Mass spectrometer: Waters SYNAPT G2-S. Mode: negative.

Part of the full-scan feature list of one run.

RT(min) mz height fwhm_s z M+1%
3.33 419.230 9.7e2 5 - -
3.33 665.284 5.3e2 5 1 45
3.33 543.044 3.8e2 6 - -
3.33 318.101 3.3e2 18 - -
3.33 346.131 2.6e2 17 - -
3.33 313.126 2.6e2 4 - -
3.33 429.209 2.2e2 18 - -
3.35 575.144 2.3e3 6 - -
3.35 322.096 1.7e3 5 - -
3.35 597.128 8.3e2 8 - -
3.35 500.161 4.3e2 5 - -
3.35 257.011 3.2e2 35 - -
3.35 373.150 2.8e2 8 - -
3.35 152.917 2.3e2 36 - -
3.35 124.048 2.2e2 42 - -
3.36 461.110 1.4e3 4 - -
3.36 381.192 7.2e2 4 - -
3.36 332.117 6.9e2 18 - -
3.36 231.122 5.5e2 4 - -
3.36 342.099 4.7e2 12 - -
3.36 139.039 4.6e2 26 - -
3.36 164.042 3.2e2 9 - -
3.36 248.899 2.2e2 8 - -
3.36 329.124 2.1e2 6 - -
3.38 197.082 2.4e3 4 - -
3.38 295.082 2.2e3 7 - -
3.38 206.081 2.0e3 4 - -
3.38 141.091 4.5e2 7 - -
3.38 331.139 4.3e2 5 - -
3.38 299.108 4.1e2 11 - -
3.38 1089.546 3.0e2 4 - -
3.38 109.029 2.3e2 16 - -
3.38 285.171 1.8e2 21 - -
3.38 823.399 1.8e2 6 - -
3.38 283.156 1.6e2 24 - -
3.40 433.207 1.8e3 4 - -
3.40 399.166 1.4e3 10 - -
3.40 453.175 1.0e3 5 - -
3.40 219.067 9.2e2 5 - -
3.40 435.222 8.6e2 4 - -
3.40 505.136 6.1e2 5 - -
3.40 185.081 6.0e2 10 - -
3.40 595.130 5.6e2 27 - -
3.40 356.988 4.9e2 4 - -
3.40 301.166 3.7e2 17 - -
3.40 232.976 2.5e2 19 - -
3.40 336.965 2.5e2 8 - -
3.40 116.035 2.4e2 4 - -
3.40 269.140 2.4e2 7 - -
3.40 115.003 2.0e2 5 - -
3.40 341.112 1.3e2 12 - -
3.42 222.077 1.3e3 21 1 17
3.42 237.040 1.3e3 6 - -
3.42 431.098 5.9e2 4 - -
3.42 301.056 4.5e2 26 - -
3.42 228.124 4.3e2 10 - -
3.42 308.153 4.1e2 9 - -
3.42 473.204 3.1e2 5 - -
3.43 365.018 1.7e3 49 - -
3.43 402.995 7.0e2 38 1 32
3.43 647.231 5.2e2 7 - -
3.43 523.128 2.3e2 6 - -
3.43 255.049 2.0e2 11 - -
3.43 529.136 2.0e2 7 - -
3.45 327.108 1.6e3 6 1 18
3.45 247.155 1.1e3 6 - -
3.45 186.113 6.9e2 7 - -
3.45 265.145 6.4e2 5 - -
3.45 282.134 6.0e2 7 - -
3.45 264.124 5.5e2 5 - -
3.45 353.033 3.8e2 17 - -
3.45 419.228 3.3e2 3 - -
3.45 399.129 2.9e2 11 - -
3.45 245.138 2.8e2 15 - -
3.45 415.160 2.2e2 8 - -
3.45 443.189 1.5e2 10 - -
3.47 377.145 1.2e3 8 1 24
3.47 797.392 7.7e2 7 - -
3.47 489.103 4.7e2 6 - -
3.47 401.181 3.8e2 9 - -
3.47 383.014 3.7e2 11 - -
3.47 392.138 3.3e2 8 - -
3.47 264.980 1.5e2 10 - -
3.48 141.091 2.3e3 5 - -
3.48 471.091 2.3e3 5 - -
3.48 116.050 1.5e3 5 - -
3.48 160.040 1.5e3 5 1 9
3.48 207.063 1.2e3 7 - -
3.48 256.155 1.2e3 4 - -
3.48 517.160 8.4e2 7 1 43
3.48 487.126 6.7e2 4 - -
3.48 741.876 6.4e2 5 2 108
3.48 485.171 5.7e2 8 - -
3.48 471.164 3.2e2 7 - -
3.48 389.181 2.5e2 9 - -
3.48 145.014 2.5e2 10 - -
3.48 486.117 2.4e2 7 - -
3.48 317.198 1.9e2 11 - -
3.51 201.113 2.0e3 6 - -
3.51 363.166 1.5e3 6 1 19
3.51 433.112 1.1e3 6 - -
3.51 367.014 2.8e2 9 - -
3.51 187.097 2.6e2 9 - -
3.53 445.078 2.0e3 6 - -
3.53 217.144 4.4e2 5 - -
3.53 467.059 3.7e2 5 - -
3.53 419.192 3.0e2 8 - -
3.53 270.007 2.4e2 26 - -
3.55 651.157 2.0e3 4 1 28
3.55 321.155 1.0e3 7 - -
3.55 277.128 9.1e2 7 - -
3.55 248.900 3.1e2 16 - -
3.55 227.128 2.7e2 5 - -
3.55 596.137 2.4e2 12 - -
3.55 427.199 2.0e2 9 - -
3.55 285.061 1.5e2 32 - -
3.56 242.139 1.7e3 4 - -
3.56 883.987 1.0e3 5 2 115
3.56 508.222 7.7e2 7 - -
3.56 231.123 6.7e2 6 - -
3.56 338.066 2.7e2 7 - -
3.56 259.118 2.2e2 4 - -
3.56 418.205 2.1e2 11 - -
3.56 162.022 1.8e2 7 - -
3.56 151.040 1.6e2 10 - -
3.56 419.030 1.4e2 7 - -
3.58 385.186 2.1e3 4 - -
3.58 123.045 1.9e3 41 - -
3.58 593.186 1.2e3 4 - -
3.58 328.085 7.5e2 7 - -
3.58 417.213 3.8e2 11 - -
3.60 359.134 4.5e2 8 - -
3.60 380.174 3.7e2 10 - -
3.60 399.127 3.5e2 6 - -
3.60 297.097 3.4e2 7 - -
3.60 461.108 3.1e2 6 - -
3.60 289.165 2.8e2 11 - -
3.60 429.214 2.4e2 14 - -
3.60 226.017 1.9e2 9 - -
3.60 194.081 1.8e2 9 - -
3.62 377.145 2.2e3 5 1 20
3.62 383.171 1.6e3 4 - -
3.62 193.035 8.7e2 4 - -
3.62 271.155 6.7e2 4 - -
3.62 386.999 5.4e2 15 - -
3.62 371.174 5.2e2 5 - -
3.62 301.022 1.7e2 20 - -
3.62 136.922 1.7e2 12 - -
3.63 862.884 1.5e3 5 2 90
3.63 239.128 1.4e3 4 - -
3.63 361.149 5.3e2 8 - -
3.63 273.008 4.9e2 13 - -
3.63 401.091 3.9e2 4 - -
3.63 415.197 3.5e2 10 - -
3.63 431.193 3.1e2 10 - -
3.63 746.348 2.9e2 5 2 87
3.63 422.151 1.9e2 6 - -
3.63 864.394 1.9e2 4 - -
3.65 240.124 2.0e3 5 - -
3.65 336.073 1.9e3 4 - -
3.65 245.093 1.2e3 6 - -
3.65 277.128 1.2e3 5 - -
3.65 377.197 7.7e2 10 1 26
3.65 252.085 7.3e2 5 - -
3.65 171.138 5.4e2 7 - -
3.65 345.156 5.2e2 9 - -
3.65 314.055 4.5e2 3 - -
3.65 284.023 2.3e2 7 - -
3.65 199.097 1.8e2 5 - -
3.65 172.990 1.6e2 6 - -
3.67 273.076 1.5e3 5 - -
3.67 547.077 7.5e2 6 - -
3.67 471.090 7.5e2 6 - -
3.67 198.113 6.0e2 5 - -
3.67 375.167 3.5e2 5 - -
3.67 899.430 2.7e2 6 - -
3.67 427.197 1.8e2 6 - -
3.67 283.988 1.5e2 13 - -
3.67 254.137 1.5e2 7 - -
3.70 485.107 2.2e3 5 - -
3.70 113.024 1.9e3 5 - -
3.70 515.086 1.5e3 4 - -
3.70 175.097 1.1e3 4 - -
3.70 227.165 1.1e3 6 - -
3.70 517.044 8.3e2 5 - -
3.70 273.041 7.5e2 5 - -
3.70 241.086 7.2e2 4 - -
3.70 569.059 5.1e2 5 - -
3.70 306.995 4.1e2 30 - -
3.70 555.043 2.7e2 7 - -
3.70 313.167 1.4e2 9 - -
3.71 445.078 1.5e3 6 1 35
3.71 665.283 1.4e3 3 1 32
3.71 501.070 1.2e3 5 - -
3.71 399.166 8.1e2 6 - -
3.71 269.045 7.0e2 6 - -
3.71 435.223 6.8e2 5 - -
3.71 179.054 1.8e2 7 - -
3.71 832.384 1.2e2 5 - -
3.73 319.136 3.7e2 6 - -
